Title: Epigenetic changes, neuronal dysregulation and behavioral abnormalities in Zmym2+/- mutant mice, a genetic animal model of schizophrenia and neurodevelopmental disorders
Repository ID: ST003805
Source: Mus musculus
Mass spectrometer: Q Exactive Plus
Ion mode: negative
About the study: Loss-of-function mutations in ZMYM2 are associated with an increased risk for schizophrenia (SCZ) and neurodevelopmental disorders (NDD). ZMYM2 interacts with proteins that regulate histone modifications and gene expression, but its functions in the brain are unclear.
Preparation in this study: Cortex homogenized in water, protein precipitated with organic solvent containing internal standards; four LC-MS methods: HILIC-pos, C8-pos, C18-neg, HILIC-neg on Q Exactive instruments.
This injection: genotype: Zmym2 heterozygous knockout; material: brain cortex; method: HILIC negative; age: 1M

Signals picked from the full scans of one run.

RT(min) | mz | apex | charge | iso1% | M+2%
4.88 | 124.988 | 1.9e5 | - | - | -
4.89 | 94.981 | 8.4e5 | - | - | -
4.89 | 73.030 | 2.7e5 | - | - | -
4.90 | 135.030 | 6.9e5 | - | - | -
4.90 | 99.006 | 3.2e5 | 1 | 12 | -
4.90 | 101.024 | 2.9e5 | - | - | -
4.90 | 75.009 | 1.3e5 | - | - | -
4.91 | 99.009 | 9.1e5 | 1 | 4 | -
4.91 | 97.988 | 2.6e5 | - | - | -
4.91 | 76.970 | 7.2e5 | - | - | -
4.91 | 129.019 | 4.0e5 | - | - | -
4.91 | 283.069 | 1.4e5 | - | - | -
4.91 | 231.135 | 1.4e5 | 1 | 12 | -
4.92 | 124.999 | 6.3e5 | - | - | -
4.92 | 173.958 | 4.2e5 | - | - | -
4.92 | 101.024 | 2.6e5 | - | - | -
4.92 | 122.976 | 2.4e5 | - | - | -
4.93 | 99.009 | 9.1e5 | - | - | -
4.93 | 129.019 | 4.2e5 | - | - | -
4.93 | 99.006 | 2.7e5 | - | - | -
4.93 | 130.087 | 2.0e5 | - | - | -
4.93 | 94.981 | 8.8e5 | - | - | -
4.93 | 108.996 | 3.2e5 | - | - | -
4.94 | 76.970 | 1.0e6 | - | - | -
4.94 | 75.009 | 1.2e5 | - | - | -
4.95 | 71.014 | 7.2e5 | - | - | -
4.95 | 257.987 | 6.2e5 | 1 | 8 | -
4.95 | 129.019 | 4.7e5 | - | - | -
4.95 | 122.976 | 2.9e5 | - | - | -
4.95 | 101.024 | 2.7e5 | - | - | -
4.96 | 146.046 | 7.0e5 | - | - | -
4.96 | 73.030 | 2.6e5 | - | - | -
4.96 | 128.035 | 2.4e5 | - | - | -
4.96 | 174.013 | 5.6e5 | - | - | -
4.97 | 124.999 | 6.2e5 | - | - | -
4.97 | 154.999 | 3.3e5 | 1 | 8 | -
4.97 | 99.006 | 2.7e5 | - | - | -
4.98 | 99.009 | 1.1e6 | 1 | 5 | -
4.98 | 146.966 | 7.7e5 | - | - | -
4.98 | 124.988 | 3.5e5 | - | - | -
4.98 | 75.009 | 1.3e5 | - | - | -
4.98 | 76.970 | 1.1e6 | - | - | -
4.98 | 123.992 | 5.5e5 | - | - | -
4.98 | 155.947 | 3.4e5 | - | - | -
4.98 | 83.014 | 1.4e5 | - | - | -
4.98 | 71.014 | 6.4e5 | - | - | -
4.98 | 132.030 | 2.0e5 | - | - | -
4.99 | 129.019 | 4.7e5 | - | - | -
5.00 | 88.040 | 3.1e5 | - | - | -
5.00 | 97.988 | 2.4e5 | - | - | -
5.00 | 129.039 | 1.7e5 | - | - | -
5.01 | 130.087 | 2.4e5 | - | - | -
5.01 | 73.030 | 2.4e5 | - | - | -
5.01 | 99.009 | 9.6e5 | - | - | -
5.02 | 89.024 | 1.4e6 | - | - | -
5.02 | 129.039 | 5.9e5 | - | - | -
5.02 | 332.035 | 1.6e5 | - | - | -
5.02 | 231.024 | 7.6e5 | 1 | 7 | -
5.02 | 123.992 | 5.2e5 | - | - | -
5.03 | 76.970 | 9.6e5 | - | - | -
5.04 | 89.024 | 1.4e6 | - | - | -
5.04 | 250.031 | 7.3e5 | - | - | -
5.04 | 73.029 | 2.5e5 | - | - | -
5.04 | 124.999 | 5.1e5 | - | - | -
5.05 | 550.062 | 2.5e5 | - | - | -
5.05 | 217.008 | 1.3e5 | - | - | -
5.05 | 528.080 | 3.4e5 | 1 | 20 | -
5.05 | 359.045 | 1.3e6 | - | - | -
5.05 | 167.021 | 9.9e5 | - | - | -
5.05 | 129.019 | 6.6e5 | - | - | -
5.05 | 122.976 | 3.1e5 | - | - | -
5.06 | 101.024 | 4.8e5 | - | - | -
5.06 | 74.025 | 1.2e5 | - | - | -
5.06 | 103.053 | 2.3e5 | - | - | -
5.06 | 244.014 | 1.8e5 | - | - | -
5.07 | 129.032 | 2.7e5 | - | - | -
5.07 | 147.043 | 6.8e5 | - | - | -
5.07 | 360.049 | 1.7e5 | - | - | -
5.08 | 514.065 | 2.5e5 | - | - | -
5.08 | 536.046 | 1.9e5 | - | - | -
5.08 | 85.030 | 5.1e5 | - | - | -
5.08 | 124.999 | 5.1e5 | - | - | -
5.09 | 129.019 | 7.2e5 | - | - | -
5.09 | 100.040 | 4.0e5 | - | - | -
5.09 | 338.067 | 2.4e5 | - | - | -
5.09 | 316.085 | 5.9e5 | - | - | -
5.09 | 228.049 | 2.0e5 | - | - | -
5.10 | 104.060 | 2.8e5 | - | - | -
5.10 | 324.051 | 1.2e5 | - | - | -
5.10 | 84.045 | 1.9e5 | - | - | -
5.11 | 72.009 | 3.5e5 | - | - | -
5.12 | 89.037 | 1.9e5 | - | - | -
5.12 | 323.048 | 1.2e6 | - | - | -
5.12 | 345.030 | 8.8e5 | 1 | 11 | -
5.12 | 500.049 | 2.9e5 | - | - | -
5.13 | 229.999 | 1.6e5 | - | - | -
5.13 | 89.044 | 1.4e6 | 1 | 14 | -
5.13 | 180.982 | 1.2e5 | - | - | -
5.14 | 522.031 | 1.9e5 | - | - | -
5.14 | 508.015 | 1.3e5 | - | - | -
5.14 | 73.029 | 3.1e5 | - | - | -
5.15 | 331.014 | 6.2e5 | 1 | 13 | -
5.15 | 309.032 | 6.0e5 | 1 | 11 | -
5.15 | 97.988 | 2.1e5 | - | - | -
5.15 | 486.034 | 1.7e5 | - | - | -
5.15 | 154.012 | 1.0e6 | - | - | -
5.16 | 89.024 | 1.2e6 | - | - | -
5.16 | 94.981 | 7.7e5 | - | - | -
5.16 | 236.015 | 4.6e5 | - | - | -
5.16 | 428.027 | 2.2e5 | - | - | -
5.17 | 122.976 | 2.1e5 | - | - | -
5.17 | 487.100 | 1.8e5 | 1 | 19 | -
5.17 | 75.009 | 1.4e5 | - | - | -
5.18 | 217.008 | 4.8e5 | - | - | -
5.18 | 142.999 | 1.4e6 | 1 | 5 | -
5.18 | 124.988 | 2.1e5 | - | - | -
5.18 | 231.024 | 2.1e5 | - | - | -
5.18 | 131.083 | 1.6e5 | - | - | -
5.19 | 76.970 | 1.2e6 | - | - | -
5.19 | 108.996 | 2.9e5 | - | - | -
5.19 | 71.014 | 4.8e5 | - | - | -
5.20 | 99.009 | 6.2e5 | - | - | -
5.20 | 124.999 | 4.7e5 | - | - | -
5.21 | 115.004 | 6.5e5 | - | - | -
5.21 | 123.992 | 5.1e5 | 1 | 6 | -
5.21 | 73.029 | 2.5e5 | - | - | -
5.21 | 89.024 | 1.3e6 | - | - | -
5.22 | 160.062 | 1.1e6 | 1 | 7 | -
5.22 | 76.970 | 9.7e5 | - | - | -
5.22 | 98.972 | 3.6e5 | - | - | -
5.22 | 142.051 | 1.9e5 | - | - | -
5.23 | 182.044 | 2.5e5 | 1 | 8 | -
5.23 | 96.976 | 3.4e5 | - | - | -
5.23 | 122.976 | 2.9e5 | - | - | -
5.23 | 99.006 | 1.8e5 | - | - | -
5.23 | 76.970 | 1.1e6 | - | - | -
5.24 | 227.102 | 4.1e5 | - | - | -
5.24 | 123.992 | 5.1e5 | - | - | -
5.24 | 73.030 | 2.5e5 | - | - | -
5.24 | 97.988 | 2.1e5 | - | - | -
5.25 | 94.981 | 9.6e5 | - | - | -
5.25 | 135.030 | 5.2e5 | - | - | -
5.25 | 124.999 | 4.6e5 | - | - | -
5.25 | 122.976 | 3.2e5 | - | - | -
5.25 | 129.019 | 2.6e5 | - | - | -
5.25 | 124.988 | 1.7e5 | - | - | -
5.25 | 75.009 | 1.2e5 | - | - | -
5.25 | 98.972 | 1.0e6 | - | - | -
5.25 | 78.966 | 3.5e5 | - | - | -
5.26 | 76.970 | 1.1e6 | - | - | -
5.26 | 88.040 | 5.4e5 | - | - | -
5.26 | 73.030 | 2.3e5 | - | - | -
5.26 | 97.988 | 2.0e5 | - | - | -
5.26 | 230.076 | 1.6e5 | - | - | -
5.27 | 78.966 | 4.2e5 | - | - | -
5.27 | 130.087 | 2.5e5 | - | - | -
5.28 | 124.999 | 4.7e5 | - | - | -
5.28 | 73.030 | 2.4e5 | - | - | -
5.29 | 76.970 | 1.2e6 | - | - | -
5.29 | 124.999 | 4.7e5 | - | - | -
5.29 | 97.988 | 2.3e5 | - | - | -
5.30 | 122.976 | 3.5e5 | - | - | -
5.30 | 257.987 | 3.5e5 | - | - | -
5.31 | 123.992 | 4.7e5 | - | - | -
5.31 | 122.976 | 3.1e5 | - | - | -
5.31 | 124.999 | 4.3e5 | - | - | -
5.32 | 101.024 | 1.7e5 | - | - | -
5.33 | 112.052 | 4.4e5 | - | - | -
5.33 | 88.040 | 3.2e5 | - | - | -
5.33 | 99.972 | 2.0e5 | - | - | -
5.33 | 73.030 | 2.6e5 | - | - | -
5.33 | 221.060 | 1.7e5 | 1 | 9 | -
5.33 | 124.999 | 4.1e5 | - | - | -
5.33 | 97.988 | 2.1e5 | - | - | -
5.34 | 142.999 | 8.9e5 | - | - | -
5.34 | 132.030 | 3.6e5 | - | - | -
5.34 | 146.966 | 9.6e5 | - | - | -
5.34 | 122.976 | 3.3e5 | - | - | -
5.34 | 246.981 | 1.7e5 | 1 | 9 | -
5.35 | 99.972 | 2.5e5 | - | - | -
5.35 | 100.969 | 1.5e5 | - | - | -
5.36 | 73.030 | 2.7e5 | - | - | -
5.36 | 76.970 | 1.4e6 | - | - | -
5.37 | 97.988 | 1.9e5 | - | - | -
5.37 | 89.024 | 1.1e6 | - | - | -
5.37 | 78.966 | 1.1e6 | - | - | -
5.37 | 94.981 | 9.6e5 | - | - | -
5.37 | 108.996 | 2.8e5 | - | - | -
5.38 | 123.992 | 4.4e5 | - | - | -
5.38 | 176.949 | 1.4e5 | - | - | -
5.38 | 124.999 | 4.4e5 | - | - | -
5.38 | 128.035 | 1.8e5 | - | - | -
5.38 | 124.988 | 1.2e5 | - | - | -
5.39 | 71.014 | 2.9e5 | - | - | -
5.39 | 275.125 | 2.7e5 | 1 | 13 | -
5.39 | 97.988 | 2.1e5 | - | - | -
5.40 | 96.976 | 1.2e6 | - | - | -
5.40 | 89.024 | 1.2e6 | - | - | -
5.41 | 73.030 | 2.6e5 | - | - | -
5.41 | 129.019 | 1.8e5 | - | - | -
